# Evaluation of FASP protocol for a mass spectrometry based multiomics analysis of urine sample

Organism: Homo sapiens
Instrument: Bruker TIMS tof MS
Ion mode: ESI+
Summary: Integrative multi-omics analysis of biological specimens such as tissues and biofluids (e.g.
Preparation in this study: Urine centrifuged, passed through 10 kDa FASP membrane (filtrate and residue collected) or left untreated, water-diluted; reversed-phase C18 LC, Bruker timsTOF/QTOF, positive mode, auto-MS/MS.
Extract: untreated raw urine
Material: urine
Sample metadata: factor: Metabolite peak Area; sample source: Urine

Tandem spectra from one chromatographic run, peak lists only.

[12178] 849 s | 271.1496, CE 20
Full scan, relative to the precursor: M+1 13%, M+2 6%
Ion m/z	norm. int.
53.0379	43.85
57.0687	100.00
73.0246	65.77
84.0780	12.33
94.8847	12.33
164.1967	12.33
176.9376	12.33
193.0786	12.33
217.0265	12.33
221.1980	12.33

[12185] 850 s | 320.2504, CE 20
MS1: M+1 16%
Ion m/z	norm. int.
61.9874	15.78
86.0844	15.78
97.0867	17.54
158.8911	15.78
168.0985	15.78
172.0174	47.36
187.1434	59.67
189.0291	15.78
303.2248	56.15
320.2473	100.00

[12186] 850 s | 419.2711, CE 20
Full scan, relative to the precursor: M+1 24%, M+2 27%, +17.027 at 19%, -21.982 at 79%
Ion m/z	norm. int.
57.0690	10.20
155.0080	6.02
160.9900	10.87
184.0750	8.53
223.0691	7.36
293.1371	6.19
299.3199	7.36
306.2446	5.69
339.2280	5.85
419.2711	100.00

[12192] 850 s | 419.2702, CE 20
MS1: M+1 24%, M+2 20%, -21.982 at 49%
Ion m/z	norm. int.
40.0260	9.31
41.9725	2.47
55.0531	10.14
182.0672	6.57
226.0984	14.53
243.0451	11.51
305.2039	7.12
337.0551	11.23
409.8108	9.59
419.2696	100.00

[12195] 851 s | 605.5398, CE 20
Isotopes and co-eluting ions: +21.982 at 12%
Ion m/z	norm. int.
108.0881	83.01
180.9068	16.98
227.0545	81.15
236.2323	52.83
267.2653	52.83
428.2020	50.93
495.2234	62.26
517.3886	39.62
603.5322	52.83
605.5391	100.00

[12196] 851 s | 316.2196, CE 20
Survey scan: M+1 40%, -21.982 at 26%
Ion m/z	norm. int.
42.0093	100.00
53.0022	51.37
82.0712	43.24
135.1039	12.16
211.0687	12.16
221.1465	12.16
234.8781	17.57
274.1907	70.26
316.2208	67.58

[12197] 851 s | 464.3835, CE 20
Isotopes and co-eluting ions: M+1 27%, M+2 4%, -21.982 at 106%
Ion m/z	norm. int.
65.9160	13.84
76.8721	13.84
97.9808	13.84
121.8381	13.84
171.0618	100.00
197.0183	60.00
261.2487	64.59
320.2505	58.45
320.2677	55.36
464.3821	87.68

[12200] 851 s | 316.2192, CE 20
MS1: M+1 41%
Ion m/z	norm. int.
45.0314	51.56
54.9387	7.03
61.0097	36.72
76.8887	7.03
96.9536	7.03
105.9465	7.03
135.0036	36.72
139.9048	7.03
237.2126	28.91
316.2221	100.00

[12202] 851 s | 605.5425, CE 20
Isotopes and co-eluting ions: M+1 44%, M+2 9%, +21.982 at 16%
Ion m/z	norm. int.
43.0534	76.81
208.0354	37.67
251.2526	75.34
256.2567	18.84
374.1767	14.49
434.7248	34.79
436.2466	47.83
484.1014	47.83
491.8508	34.79
605.5449	100.00

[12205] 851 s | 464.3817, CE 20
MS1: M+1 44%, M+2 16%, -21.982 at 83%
Ion m/z	norm. int.
43.0538	34.40
85.0870	5.73
166.0283	22.29
297.1342	8.92
301.2079	17.20
342.2068	23.57
353.1674	18.47
378.2038	12.74
383.9188	15.92
464.3818	100.00

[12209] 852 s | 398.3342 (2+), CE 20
Ion m/z	norm. int.
41.0367	21.13
45.0331	23.54
61.0378	16.35
71.0839	16.13
133.0856	14.16
184.0701	100.00
185.0727	16.77
264.2668	17.86
296.2892	18.30
318.1025	11.98

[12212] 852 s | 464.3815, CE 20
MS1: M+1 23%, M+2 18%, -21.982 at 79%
Ion m/z	norm. int.
157.0969	38.40
162.0885	27.69
163.0123	29.47
185.0763	25.90
191.0221	29.47
216.0526	31.25
399.0761	32.15
405.3143	72.31
420.0424	55.37
464.3775	100.00

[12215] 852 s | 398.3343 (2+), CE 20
Ion m/z	norm. int.
43.0531	58.11
45.0326	65.23
53.0367	29.52
57.0677	37.13
61.0378	63.82
62.9803	45.24
89.0579	34.77
184.0696	100.00
262.2477	33.81
368.3817	35.72

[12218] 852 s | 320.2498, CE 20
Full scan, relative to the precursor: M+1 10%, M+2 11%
Ion m/z	norm. int.
57.0687	100.00
120.9169	14.76
128.9621	16.39
132.9024	14.76
159.8911	14.76
199.8993	14.76
219.1131	14.76
249.9172	36.06
274.2485	37.70
320.2458	63.92

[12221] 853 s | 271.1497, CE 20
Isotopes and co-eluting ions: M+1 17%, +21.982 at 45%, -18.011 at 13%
Ion m/z	norm. int.
81.0320	100.00
109.1197	16.66
135.0050	98.14
174.2052	16.66
187.8726	16.66
189.0533	92.58
204.8540	16.66
210.2019	16.66
218.9782	16.66
254.2394	72.22

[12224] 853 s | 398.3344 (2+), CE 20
Ion m/z	norm. int.
43.0535	64.01
45.0328	100.00
57.0696	40.36
61.0382	52.20
71.0834	60.11
125.0199	26.76
184.0698	70.17
262.2629	29.83
264.2634	43.43
318.1019	50.88

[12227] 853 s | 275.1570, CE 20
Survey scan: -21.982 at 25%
Ion m/z	norm. int.
43.0537	100.00
55.9323	42.84
68.0228	18.36
81.0986	18.36
91.9197	18.36
109.8746	18.36
117.8379	18.36
163.9390	18.36
256.2629	81.61

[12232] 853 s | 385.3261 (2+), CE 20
Ion m/z	norm. int.
119.0829	29.47
184.0722	100.00
262.2482	30.22
264.2603	26.37
265.2675	19.38
295.2259	24.80
325.1378	19.38
387.1966	25.59
430.3025	25.59
573.2249	7.75

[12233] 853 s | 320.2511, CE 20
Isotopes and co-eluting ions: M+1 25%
Ion m/z	norm. int.
159.0139	20.45
223.9666	100.00
297.3008	20.45
320.2558	84.09

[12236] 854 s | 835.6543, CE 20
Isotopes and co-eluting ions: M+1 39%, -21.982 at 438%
Ion m/z	norm. int.
146.9799	32.06
184.0709	100.00
186.0822	34.23
388.1070	32.62
577.5090	53.81
652.5903	85.89
653.5931	38.60
654.5922	34.79
776.5880	29.35
835.6448	53.27

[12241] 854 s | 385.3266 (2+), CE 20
Ion m/z	norm. int.
41.0370	48.24
43.0528	51.76
45.0351	39.48
57.0685	49.12
63.9153	35.08
124.9965	46.48
138.0520	43.85
183.0648	38.60
264.2630	100.00
265.2653	34.20

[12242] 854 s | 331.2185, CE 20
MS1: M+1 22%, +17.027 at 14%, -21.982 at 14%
Ion m/z	norm. int.
62.9827	39.01
91.0194	19.51
150.9357	7.32
153.2014	7.32
163.8947	7.32
166.0118	40.65
171.9349	7.32
287.8860	7.32
315.2377	28.47
331.2208	100.00

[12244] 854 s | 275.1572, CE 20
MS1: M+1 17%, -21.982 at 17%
Ion m/z	norm. int.
57.0695	100.00
65.9747	10.11
103.0524	33.72
128.0161	10.11
130.9706	64.06
139.0844	41.58
168.9923	56.20
200.1127	10.11
256.2605	48.32
275.1547	28.10

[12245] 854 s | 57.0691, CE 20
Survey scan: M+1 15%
Ion m/z	norm. int.
47.4799	100.00
51.8881	100.00
53.0196	100.00

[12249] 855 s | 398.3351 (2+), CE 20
Ion m/z	norm. int.
43.0630	32.76
45.0316	100.00
61.0377	57.47
71.0842	83.35
124.9970	40.80
135.0602	32.76
184.0704	96.53
262.2492	40.23
264.2654	37.94
318.1061	63.77

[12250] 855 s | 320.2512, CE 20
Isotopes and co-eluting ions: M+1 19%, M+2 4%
Ion m/z	norm. int.
83.8850	15.00
94.0354	15.00
96.9938	15.00
136.9279	60.01
155.9214	15.00
163.8102	15.00
188.0752	15.00
220.8679	48.34
242.7389	15.00
320.2510	100.00

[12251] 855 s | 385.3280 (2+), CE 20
Ion m/z	norm. int.
40.9605	18.18
55.0167	16.46
71.0840	34.64
124.1108	22.08
184.0701	100.00
185.0760	22.08
236.2351	23.80
262.2510	17.32
265.2685	45.46
271.8713	15.15

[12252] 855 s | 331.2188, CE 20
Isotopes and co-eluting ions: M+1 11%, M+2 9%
Ion m/z	norm. int.
46.9940	26.29
57.0691	57.23
68.9619	4.64
82.1067	4.64
154.9416	4.64
163.0868	4.64
190.2238	4.64
192.9017	4.64
258.8556	12.89
331.2170	100.00

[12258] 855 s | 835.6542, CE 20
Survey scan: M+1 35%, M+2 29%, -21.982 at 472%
Ion m/z	norm. int.
146.9795	53.66
184.0699	80.13
315.0771	33.11
650.5046	32.45
652.5283	45.70
652.5895	100.00
653.5930	41.06
777.5842	80.13
833.5641	35.77
835.6508	89.40

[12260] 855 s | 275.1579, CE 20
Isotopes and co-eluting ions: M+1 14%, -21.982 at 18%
Ion m/z	norm. int.
42.0337	89.64
115.0500	93.07
161.1279	72.41
176.9794	48.28
178.1042	31.02
197.0404	70.69
219.0916	100.00
232.9158	50.00
256.2603	50.00
275.1576	93.07

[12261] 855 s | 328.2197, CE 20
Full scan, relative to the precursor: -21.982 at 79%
Ion m/z	norm. int.
53.0379	46.07
66.8997	10.11
73.0123	10.11
104.0108	10.11
129.9824	22.47
195.2204	10.11
275.7730	10.11
328.2157	100.00

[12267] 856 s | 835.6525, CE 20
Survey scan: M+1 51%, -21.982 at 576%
Ion m/z	norm. int.
146.9794	50.24
184.0699	100.00
207.9974	36.33
342.3057	20.40
577.5121	20.40
652.5912	37.82
832.5665	23.88
833.5679	26.86
833.6343	39.79
835.6460	86.57

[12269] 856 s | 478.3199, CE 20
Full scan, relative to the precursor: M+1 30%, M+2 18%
Ion m/z	norm. int.
44.0547	86.82
72.0431	100.00
247.2675	71.68
274.9724	50.93
283.2670	60.40
328.2176	88.67
337.2824	67.92
339.2852	56.59
434.2141	77.34
461.1977	39.62

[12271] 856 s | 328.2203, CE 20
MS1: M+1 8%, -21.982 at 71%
Ion m/z	norm. int.
45.0330	26.03
46.0365	20.73
71.0830	19.92
77.0047	21.95
121.0660	22.77
284.1756	18.30
289.1002	19.51
296.2049	14.23
305.9063	11.79
328.2202	100.00

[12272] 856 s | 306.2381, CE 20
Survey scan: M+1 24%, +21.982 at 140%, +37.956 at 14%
Ion m/z	norm. int.
48.9378	5.45
57.0696	72.12
90.9742	21.81
107.0466	100.00
161.1298	36.96
187.1126	24.24
194.1156	70.31
207.9630	21.81
213.2378	11.52
250.1802	17.58

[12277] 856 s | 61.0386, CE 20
Ion m/z	norm. int.
43.5573	100.00
47.4669	100.00
47.7033	100.00
52.9120	100.00

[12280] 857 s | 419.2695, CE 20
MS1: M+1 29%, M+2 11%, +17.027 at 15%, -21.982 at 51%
Ion m/z	norm. int.
41.0416	12.73
107.8983	3.64
123.0989	13.09
148.9224	13.45
155.0068	26.90
158.9625	12.00
165.0153	15.64
327.1725	18.18
335.1674	11.27
419.2708	100.00

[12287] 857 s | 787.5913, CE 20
Ion m/z	norm. int.
124.9977	3.82
184.0699	100.00
185.0739	10.05
785.6364	2.27
787.5910	6.95

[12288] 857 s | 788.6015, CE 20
Ion m/z	norm. int.
124.9971	4.95
184.0705	100.00
185.0737	8.27
603.5262	4.15
605.5393	5.41
786.5859	18.51
788.6036	3.76

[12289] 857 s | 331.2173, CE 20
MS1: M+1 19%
Ion m/z	norm. int.
69.0681	64.31
117.8703	16.08
187.1071	100.00
189.9551	26.78
201.8417	16.08
215.1890	78.56
243.9820	17.86
265.3138	16.08
289.1995	16.08
331.2215	98.19

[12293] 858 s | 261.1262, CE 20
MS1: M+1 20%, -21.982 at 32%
Ion m/z	norm. int.
44.0491	57.13
44.9783	41.89
55.9331	41.89
65.0207	8.57
96.9690	8.57
99.8975	8.57
108.9569	20.95
110.9628	34.28
151.9277	59.03
261.1262	100.00

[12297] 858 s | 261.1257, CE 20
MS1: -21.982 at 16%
Ion m/z	norm. int.
41.0381	36.57
47.0563	6.71
69.0638	6.71
102.1089	6.71
147.0279	30.59
147.8295	6.71
197.2526	6.71
200.1953	31.35
221.2026	6.71
261.1261	100.00

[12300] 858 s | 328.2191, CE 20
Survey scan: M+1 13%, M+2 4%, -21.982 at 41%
Ion m/z	norm. int.
43.0174	22.52
45.0100	6.59
52.9269	4.94
90.0845	4.94
133.0871	20.32
191.8792	4.94
192.8515	4.94
202.1276	4.94
256.8623	20.87
328.2189	100.00

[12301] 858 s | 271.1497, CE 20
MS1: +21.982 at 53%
Ion m/z	norm. int.
44.9710	18.37
51.0043	18.37
58.0714	100.00
71.0981	91.85
112.9002	18.37
165.8644	18.37
183.9850	18.37
193.0463	83.69
201.2526	18.37
217.1215	18.37

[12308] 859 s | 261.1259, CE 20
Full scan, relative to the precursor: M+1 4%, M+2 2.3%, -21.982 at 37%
Ion m/z	norm. int.
41.0472	52.54
45.0324	27.27
54.9072	9.09
71.0468	10.10
103.9563	9.09
107.1340	9.09
108.8440	9.09
147.1121	44.43
149.0954	54.54
261.1255	100.00

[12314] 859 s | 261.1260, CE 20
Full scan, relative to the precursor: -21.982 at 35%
Ion m/z	norm. int.
41.0380	46.41
44.0126	36.79
87.0115	7.20
200.1969	36.01
261.1260	100.00

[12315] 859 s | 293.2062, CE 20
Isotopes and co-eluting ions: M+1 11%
Ion m/z	norm. int.
67.0643	27.27
79.0532	100.00
103.1406	27.27
135.8705	27.27
151.1077	54.54
153.1178	30.30
197.2239	27.27
207.0619	100.00
219.2105	100.00
248.1710	75.78

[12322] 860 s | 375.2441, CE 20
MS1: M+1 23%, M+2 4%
Ion m/z	norm. int.
95.0835	11.02
171.0400	14.09
172.0849	10.00
211.0329	7.14
212.0359	9.59
296.1185	47.34
297.1233	24.28
297.2352	6.12
312.2903	7.35
375.2438	100.00

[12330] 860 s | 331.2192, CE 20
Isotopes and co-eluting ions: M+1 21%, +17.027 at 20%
Ion m/z	norm. int.
78.1132	34.62
150.1855	34.62
161.0918	100.00
173.1944	34.62
180.7842	34.62
205.8946	34.62
227.0213	34.62
264.1111	84.60
266.1900	34.62

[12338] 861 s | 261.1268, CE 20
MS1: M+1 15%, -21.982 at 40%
Ion m/z	norm. int.
43.0554	100.00
44.0117	62.26
55.9328	18.87
67.0529	69.82
68.9434	45.29
77.0045	16.98
110.9415	16.98
159.0787	60.40
173.0931	83.01
261.1262	94.34

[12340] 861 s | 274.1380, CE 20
Ion m/z	norm. int.
67.0527	100.00
118.0618	65.20
152.9328	62.31
161.0599	43.46
190.0806	26.08
230.2465	71.01
231.2465	42.02
233.6236	31.88
256.2599	60.87
257.2622	49.28

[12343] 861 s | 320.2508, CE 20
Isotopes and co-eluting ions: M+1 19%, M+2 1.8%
Ion m/z	norm. int.
65.0511	1.21
68.9202	1.21
81.0650	5.26
90.0219	1.21
111.0769	5.53
124.1184	3.91
138.8768	1.21
214.9227	3.37
302.1714	5.26
320.2516	100.00

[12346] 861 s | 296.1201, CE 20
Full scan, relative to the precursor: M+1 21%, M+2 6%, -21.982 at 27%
Ion m/z	norm. int.
45.9896	18.75
70.0745	18.75
115.9263	18.75
121.0621	100.00
165.8766	18.75
194.0407	18.75
247.1296	18.75
247.2086	18.75
280.3095	18.75
296.1227	66.65

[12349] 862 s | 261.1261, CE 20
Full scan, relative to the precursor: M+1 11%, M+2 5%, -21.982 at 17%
Ion m/z	norm. int.
43.0157	19.87
43.9170	5.59
49.9946	5.59
53.9737	5.59
59.9417	5.59
132.8245	5.59
160.1456	5.59
180.0116	5.59
229.1372	11.18
261.1271	100.00

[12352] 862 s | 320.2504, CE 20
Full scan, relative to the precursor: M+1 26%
Ion m/z	norm. int.
66.9537	2.24
195.7962	2.49
242.9624	21.40
266.1157	2.24
286.1054	5.97
291.2236	6.96
303.2455	10.45
314.2010	2.24
320.2510	100.00

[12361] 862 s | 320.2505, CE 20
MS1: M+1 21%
Ion m/z	norm. int.
43.0526	10.10
43.0629	2.27
44.0149	2.27
55.0436	2.27
57.0865	2.27
164.7974	2.27
184.8839	8.59
213.9924	2.27
317.9593	2.27
320.2523	100.00

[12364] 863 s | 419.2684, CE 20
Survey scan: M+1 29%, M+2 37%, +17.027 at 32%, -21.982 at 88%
Ion m/z	norm. int.
57.0308	16.02
65.0360	16.02
91.0510	24.22
140.1043	14.84
201.1213	17.97
204.0268	20.70
346.1906	25.39
358.1298	14.84
412.2917	17.58
419.2714	100.00

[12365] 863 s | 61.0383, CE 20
Ion m/z	norm. int.
42.3317	100.00
43.0216	89.99
52.7270	89.99

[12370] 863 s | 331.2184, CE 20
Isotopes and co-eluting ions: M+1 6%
Ion m/z	norm. int.
75.0234	63.48
128.9509	68.26
134.9674	73.00
161.0938	44.43
164.9188	57.13
169.0864	71.44
209.9625	42.85
275.1576	52.39
302.0351	46.02
331.2210	100.00

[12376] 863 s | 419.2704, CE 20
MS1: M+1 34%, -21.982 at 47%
Ion m/z	norm. int.
40.9684	2.41
53.0011	10.96
55.0530	15.25
69.9075	2.41
97.0526	3.21
136.0466	9.36
212.9313	11.50
293.1344	11.23
305.2304	9.09
419.2704	100.00

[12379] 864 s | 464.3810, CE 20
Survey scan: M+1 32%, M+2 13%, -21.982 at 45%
Ion m/z	norm. int.
71.0848	14.64
112.9836	19.92
221.0344	19.51
245.0537	17.48
274.1159	16.66
294.1544	22.36
337.1554	21.95
396.8094	19.51
418.8167	15.04
464.3809	100.00

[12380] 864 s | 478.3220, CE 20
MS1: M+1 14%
Ion m/z	norm. int.
79.0536	81.25
136.1073	100.00
215.9325	59.38
263.0491	18.75
283.2543	68.75
284.2575	65.62
326.2101	60.94
337.2737	34.38
339.2883	31.25
371.9724	31.25

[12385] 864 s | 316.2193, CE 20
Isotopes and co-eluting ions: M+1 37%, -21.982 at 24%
Ion m/z	norm. int.
43.0539	62.60
44.9782	23.47
44.9985	7.82
81.1156	7.82
99.9352	7.82
121.0640	34.79
168.1412	22.61
184.2133	27.83
297.1981	30.44
316.2221	100.00

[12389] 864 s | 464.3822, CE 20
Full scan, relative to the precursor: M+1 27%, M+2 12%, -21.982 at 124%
Ion m/z	norm. int.
55.0520	49.63
85.8979	6.98
121.0590	31.01
136.0430	44.97
171.0771	21.71
184.0705	24.04
197.9015	20.16
357.1375	14.73
413.3052	23.26
464.3840	100.00

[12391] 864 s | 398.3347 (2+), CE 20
Ion m/z	norm. int.
43.0531	36.08
45.0326	45.87
55.0525	23.68
62.9802	30.44
75.0410	25.56
124.9971	31.20
184.0702	42.48
262.2491	43.60
264.2653	100.00
318.1028	75.93

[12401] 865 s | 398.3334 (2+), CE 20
Ion m/z	norm. int.
43.0532	31.01
45.0325	27.51
57.0688	24.41
107.0477	26.73
121.0631	30.62
124.9967	28.69
184.0714	79.44
262.2504	35.67
264.2666	34.89
318.1005	100.00

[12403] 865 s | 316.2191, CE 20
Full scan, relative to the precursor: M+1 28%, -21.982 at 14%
Ion m/z	norm. int.
45.0334	45.19
57.9340	42.21
59.0797	6.67
93.0200	6.67
136.9275	26.66
148.0704	6.67
156.8728	48.14
226.8962	14.07
300.2234	26.66
316.2174	100.00

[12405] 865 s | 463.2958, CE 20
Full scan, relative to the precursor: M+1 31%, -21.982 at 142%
Ion m/z	norm. int.
68.8967	4.74
69.0679	19.47
148.9238	7.37
154.9023	19.47
184.0702	25.27
218.9019	13.16
235.8390	4.74
240.1185	4.74
253.9234	4.74
463.2939	100.00

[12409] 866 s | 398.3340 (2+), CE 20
Ion m/z	norm. int.
43.0539	42.68
45.0327	59.77
55.0529	44.73
57.0689	49.19
87.0998	28.86
184.0692	43.51
264.2663	100.00
318.1074	31.71
319.1060	42.29
321.2027	30.08

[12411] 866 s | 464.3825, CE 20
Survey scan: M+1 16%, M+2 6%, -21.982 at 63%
Ion m/z	norm. int.
124.9988	31.40
127.0330	34.30
136.0460	25.58
181.1565	34.88
184.0719	27.90
184.9013	23.85
333.6756	31.98
346.1816	33.72
397.3112	25.00
464.3806	100.00

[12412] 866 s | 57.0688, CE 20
Ion m/z	norm. int.
44.2666	100.00

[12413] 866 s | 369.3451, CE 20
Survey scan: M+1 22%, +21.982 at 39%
Ion m/z	norm. int.
55.0537	54.98
61.0389	100.00
82.9447	62.50
133.0986	54.98
135.1163	63.77
147.1138	51.27
203.1228	36.25
233.2198	57.52
262.2480	64.99
287.1481	62.50

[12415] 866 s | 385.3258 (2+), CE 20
Ion m/z	norm. int.
56.9811	25.63
67.0555	23.07
73.0255	25.12
184.0692	100.00
220.2008	18.97
262.2527	37.94
264.2644	48.71
312.9433	28.71
367.3304	22.05
388.2093	20.51

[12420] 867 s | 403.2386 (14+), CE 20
Ion m/z	norm. int.
109.0985	27.32
184.0694	54.15
226.1109	15.12
284.9355	22.44
349.6154	15.61
403.2410	100.00
405.1650	25.85
405.1978	24.88
405.2597	10.73
406.8105	6.34

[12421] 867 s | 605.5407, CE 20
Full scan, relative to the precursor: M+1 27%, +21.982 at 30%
Ion m/z	norm. int.
43.9722	7.26
124.1178	30.64
164.1540	31.45
164.9169	29.03
301.2263	19.36
401.9264	24.19
424.2655	42.75
431.6633	8.06
510.2787	31.45
605.5363	100.00

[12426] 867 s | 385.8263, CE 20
Ion m/z	norm. int.
41.0378	39.58
124.9976	100.00
184.0683	46.75
229.8319	36.69
237.2361	24.46
262.2555	28.78
264.2636	41.72
280.2597	23.02
318.2007	30.22
331.2134	25.90

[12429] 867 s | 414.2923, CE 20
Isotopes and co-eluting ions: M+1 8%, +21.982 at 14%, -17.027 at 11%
Ion m/z	norm. int.
41.0499	57.47
71.0886	42.55
118.9235	40.43
119.0824	100.00
129.0689	41.48
184.0682	52.15
202.9978	69.14
206.1471	61.72
274.1264	53.17
414.2903	97.85

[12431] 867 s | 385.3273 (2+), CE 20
Ion m/z	norm. int.
43.0536	61.62
44.0482	39.21
46.0355	36.79
59.0492	32.79
86.0933	36.01
147.0719	39.21
157.5035	45.61
160.0559	45.61
184.0698	100.00
185.0777	34.40

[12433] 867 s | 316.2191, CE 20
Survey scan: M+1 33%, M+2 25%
Ion m/z	norm. int.
125.0512	19.15
130.9778	55.32
138.0335	19.15
149.0934	19.15
167.0832	19.15
180.1170	19.15
227.1398	61.72
240.1623	19.15
316.2189	100.00

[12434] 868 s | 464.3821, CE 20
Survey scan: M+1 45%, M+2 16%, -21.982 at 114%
Ion m/z	norm. int.
153.0184	23.68
262.2478	14.48
297.2599	14.48
351.8488	21.72
354.1941	24.34
407.1522	20.40
420.0464	25.00
428.2894	21.06
442.1530	24.34
464.3839	100.00

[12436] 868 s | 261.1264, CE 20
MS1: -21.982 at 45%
Ion m/z	norm. int.
42.0346	70.51
70.9204	14.76
171.8690	14.76
217.9816	100.00
218.7596	14.76
257.9162	14.76
261.1286	63.92

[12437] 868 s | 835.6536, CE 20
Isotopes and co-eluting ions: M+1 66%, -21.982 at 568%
Ion m/z	norm. int.
133.0765	35.50
146.9811	63.77
184.0688	43.48
208.9910	32.62
650.5075	35.50
651.5228	58.69
652.5908	69.58
654.5869	31.15
833.5776	35.50
835.6461	100.00

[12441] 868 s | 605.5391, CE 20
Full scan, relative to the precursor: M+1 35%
Ion m/z	norm. int.
71.0860	28.12
95.0841	100.00
216.0130	82.81
340.0909	35.94
402.9002	31.25
403.1972	68.75
455.2036	34.38
539.0661	29.69
603.5222	98.44
605.5363	85.94

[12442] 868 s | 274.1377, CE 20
Ion m/z	norm. int.
41.0383	100.00
43.0534	39.84
43.9722	7.32
45.0330	44.73
58.4315	7.32
62.0591	12.19
212.2368	25.20
230.2425	77.25
231.2471	33.33
257.5547	18.70

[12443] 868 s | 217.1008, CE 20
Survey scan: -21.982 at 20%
Ion m/z	norm. int.
45.0435	32.96
53.0470	10.23
153.0497	10.23
159.8971	10.23
210.9523	10.23
217.1006	100.00

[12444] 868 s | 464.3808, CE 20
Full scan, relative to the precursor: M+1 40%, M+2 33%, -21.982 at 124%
Ion m/z	norm. int.
69.0675	29.32
138.0520	4.33
139.1098	13.94
148.9212	13.94
171.0263	7.69
184.0693	34.13
186.8871	13.94
238.2222	19.23
264.2649	22.12
464.3824	100.00

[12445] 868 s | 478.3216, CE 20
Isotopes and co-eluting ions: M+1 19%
Ion m/z	norm. int.
43.0546	4.84
69.0675	41.41
124.9983	25.27
283.2589	20.43
297.0190	5.38
308.2893	16.66
312.7011	5.38
339.2831	100.00
366.2234	10.22
478.3172	9.14

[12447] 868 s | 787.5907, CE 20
Ion m/z	norm. int.
60.0791	2.36
86.0939	2.54
124.9989	5.03
184.0700	100.00
185.0734	3.82
785.6376	2.59
787.5904	7.86

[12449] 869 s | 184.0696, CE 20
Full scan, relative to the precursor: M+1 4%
Ion m/z	norm. int.
41.9592	32.15
63.0225	32.15
69.0705	100.00
74.9767	35.72
160.8505	32.15
177.1216	32.15

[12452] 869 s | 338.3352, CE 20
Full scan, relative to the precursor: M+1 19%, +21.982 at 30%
Ion m/z	norm. int.
41.0381	43.38
47.0110	10.85
69.0675	100.00
91.0703	51.81
139.1105	54.20
168.0354	30.13
184.8837	51.81
205.1559	39.77
247.2413	32.52
324.9059	43.38

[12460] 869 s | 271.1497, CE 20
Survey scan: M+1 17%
Ion m/z	norm. int.
69.0701	100.00
100.9656	43.95
140.8247	13.64
162.9744	13.64
174.1015	13.64
176.2024	13.64
189.0853	13.64
201.0253	13.64
233.1386	13.64

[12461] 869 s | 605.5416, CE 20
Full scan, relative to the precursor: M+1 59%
Ion m/z	norm. int.
43.0632	57.96
55.0524	63.77
57.0675	68.12
78.0118	13.05
227.8865	13.05
234.0725	37.67
331.2187	57.96
352.0405	60.89
381.0268	33.33
605.5414	100.00

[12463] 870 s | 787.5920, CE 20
Ion m/z	norm. int.
184.0707	100.00
185.0735	12.61
603.5228	3.51
785.6362	2.06
787.5912	10.60

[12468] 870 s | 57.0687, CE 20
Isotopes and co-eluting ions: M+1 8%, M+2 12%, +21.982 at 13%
Ion m/z	norm. int.
47.3565	100.00
48.5472	100.00
51.3123	100.00

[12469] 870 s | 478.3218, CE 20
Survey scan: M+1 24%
Ion m/z	norm. int.
47.9217	7.20
194.1808	7.20
248.9737	7.20
318.0966	7.20
331.9692	7.20
339.2822	100.00
348.2934	7.20
418.3306	29.59
418.8285	21.59
478.3260	50.39

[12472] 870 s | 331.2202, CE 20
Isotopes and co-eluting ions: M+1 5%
Ion m/z	norm. int.
44.0203	51.12
57.0685	100.00
62.0220	10.00
94.0202	10.00
178.0766	48.88
272.0717	48.88
276.1568	50.00
312.2487	28.88
314.0788	35.55
331.2192	57.76

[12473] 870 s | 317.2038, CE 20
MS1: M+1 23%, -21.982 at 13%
Ion m/z	norm. int.
50.9167	8.25
87.9965	8.25
173.1013	8.25
180.1866	8.25
266.9008	8.25
290.2214	8.25
312.2260	8.25
317.2019	100.00

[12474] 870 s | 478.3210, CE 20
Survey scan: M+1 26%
Ion m/z	norm. int.
44.0492	100.00
44.0682	18.79
57.0305	19.89
148.9615	19.34
212.9242	27.08
265.2448	34.25
311.2856	16.58
339.2855	60.79
339.3177	27.61
340.2820	34.25

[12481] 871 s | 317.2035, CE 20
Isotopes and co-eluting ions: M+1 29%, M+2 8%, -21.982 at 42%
Ion m/z	norm. int.
57.0698	67.58
145.0981	37.84
174.8406	12.16
182.8910	47.29
214.8762	12.16
217.9491	12.16
244.9453	12.16
317.2058	100.00

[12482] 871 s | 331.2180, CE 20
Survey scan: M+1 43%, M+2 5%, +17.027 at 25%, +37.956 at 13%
Ion m/z	norm. int.
44.9900	12.85
57.0732	91.41
113.9850	12.85
138.9954	12.85
144.9731	12.85
237.9061	34.28
312.2038	12.85
331.2178	100.00

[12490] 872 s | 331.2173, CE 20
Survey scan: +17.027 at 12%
Ion m/z	norm. int.
41.0387	43.68
43.0155	10.35
80.9543	10.35
160.1277	10.35
216.1177	56.30
276.1458	49.41
286.0465	39.09
287.0117	28.74
287.1397	28.74
331.2213	100.00

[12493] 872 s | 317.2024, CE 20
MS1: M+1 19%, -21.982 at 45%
Ion m/z	norm. int.
80.9175	23.68
136.0461	100.00
151.9163	23.68
182.8739	23.68
188.1142	86.84
212.8306	23.68
257.2477	23.68
289.7370	23.68

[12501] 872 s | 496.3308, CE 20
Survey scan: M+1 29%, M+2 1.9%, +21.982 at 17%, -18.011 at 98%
Ion m/z	norm. int.
40.9606	83.37
60.0839	81.71
72.0447	100.00
79.0494	91.68
184.0714	98.35
258.1008	78.35
351.1561	56.67
491.2441	48.35
494.3005	90.03
496.3289	80.00

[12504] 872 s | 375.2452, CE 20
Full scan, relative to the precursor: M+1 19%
Ion m/z	norm. int.
42.9042	1.91
184.8880	2.12
296.1217	74.95
297.0067	2.76
297.1253	5.52
298.0071	3.82
309.9951	9.34
312.2928	11.68
357.2346	8.70
375.2432	100.00

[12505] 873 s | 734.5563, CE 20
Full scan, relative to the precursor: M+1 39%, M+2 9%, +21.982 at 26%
Ion m/z	norm. int.
60.0826	6.91
168.0595	10.20
184.0696	100.00
185.0766	19.41
197.0409	6.74
204.0837	11.51
205.0855	10.53
308.0959	6.91
732.5408	12.66
734.5547	33.89

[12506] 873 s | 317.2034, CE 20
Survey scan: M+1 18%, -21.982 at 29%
Ion m/z	norm. int.
59.0144	4.66
120.8374	4.66
135.0692	4.66
181.8254	4.66
185.9302	4.66
191.2027	4.66
269.2194	4.66
276.7840	4.66
285.0449	4.66
317.2031	100.00

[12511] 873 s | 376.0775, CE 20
Ion m/z	norm. int.
67.0527	9.66
123.0429	5.89
153.0514	5.54
172.0460	4.12
211.0326	10.13
296.1216	100.00
297.1227	7.78
300.1012	2.94
370.2111	2.83
376.0788	4.00

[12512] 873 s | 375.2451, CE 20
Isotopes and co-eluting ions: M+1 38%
Ion m/z	norm. int.
42.9711	1.18
61.0380	5.66
67.0564	6.32
88.0437	1.18
110.8620	1.18
211.0323	5.00
253.0501	4.61
296.1205	32.23
297.1276	4.34
375.2436	100.00

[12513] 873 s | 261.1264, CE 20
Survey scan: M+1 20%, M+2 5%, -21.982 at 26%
Ion m/z	norm. int.
52.0773	8.91
84.0982	8.91
96.1104	8.91
98.9821	8.91
144.9641	47.53
195.8720	25.73
237.1321	8.91
261.1264	100.00

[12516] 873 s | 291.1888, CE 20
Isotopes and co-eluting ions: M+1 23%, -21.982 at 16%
Ion m/z	norm. int.
57.0687	100.00
67.0154	10.59
72.9009	11.77
89.0494	10.59
126.8309	10.59
129.8453	10.59
130.0890	10.59
151.8814	10.59
208.7597	10.59
249.1821	57.67

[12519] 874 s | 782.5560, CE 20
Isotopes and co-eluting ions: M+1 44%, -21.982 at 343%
Ion m/z	norm. int.
41.0370	5.20
86.0960	3.67
146.9789	31.93
184.0709	100.00
313.2641	4.56
577.5123	5.32
597.4689	4.94
723.4797	8.62
780.5415	15.65
782.5538	60.01

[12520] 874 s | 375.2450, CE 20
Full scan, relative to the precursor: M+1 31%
Ion m/z	norm. int.
77.9813	1.89
85.0622	13.66
250.1085	11.13
284.2626	7.35
296.1220	71.63
296.1499	9.45
297.1205	14.71
316.1959	6.51
316.8313	7.98
375.2439	100.00

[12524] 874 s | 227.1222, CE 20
Ion m/z	norm. int.
53.0381	59.72
75.0636	100.00
138.9546	13.43
140.1690	13.43
144.0398	13.43
197.9087	13.43

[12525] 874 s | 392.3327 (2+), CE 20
Ion m/z	norm. int.
41.0379	39.09
41.0450	30.47
43.0527	30.47
57.0685	48.85
71.0883	32.18
86.0931	28.15
184.0690	100.00
264.2659	45.97
265.2756	27.00
323.2186	29.88

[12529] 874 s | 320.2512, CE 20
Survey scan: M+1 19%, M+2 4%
Ion m/z	norm. int.
42.0397	4.66
64.8991	4.66
95.8579	4.66
104.8717	4.66
119.9407	4.66
156.8806	4.66
242.0000	25.90
320.2519	100.00

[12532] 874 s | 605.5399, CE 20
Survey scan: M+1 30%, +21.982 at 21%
Ion m/z	norm. int.
248.2156	71.73
256.2605	19.57
317.9930	19.57
320.2473	43.48
378.9040	19.57
506.1146	65.23
509.2888	50.00
558.0041	65.23
559.9625	39.14
605.5479	100.00

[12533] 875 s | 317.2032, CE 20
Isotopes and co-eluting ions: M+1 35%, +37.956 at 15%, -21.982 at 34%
Ion m/z	norm. int.
75.0257	34.89
133.1272	6.98
134.0773	6.98
142.1484	6.98
182.0737	49.61
198.1259	28.69
234.8938	6.98
257.7319	6.98
298.2475	33.33
317.2027	100.00

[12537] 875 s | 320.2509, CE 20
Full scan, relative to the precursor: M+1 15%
Ion m/z	norm. int.
40.9613	17.49
128.1139	3.42
207.1689	7.98
320.2512	100.00
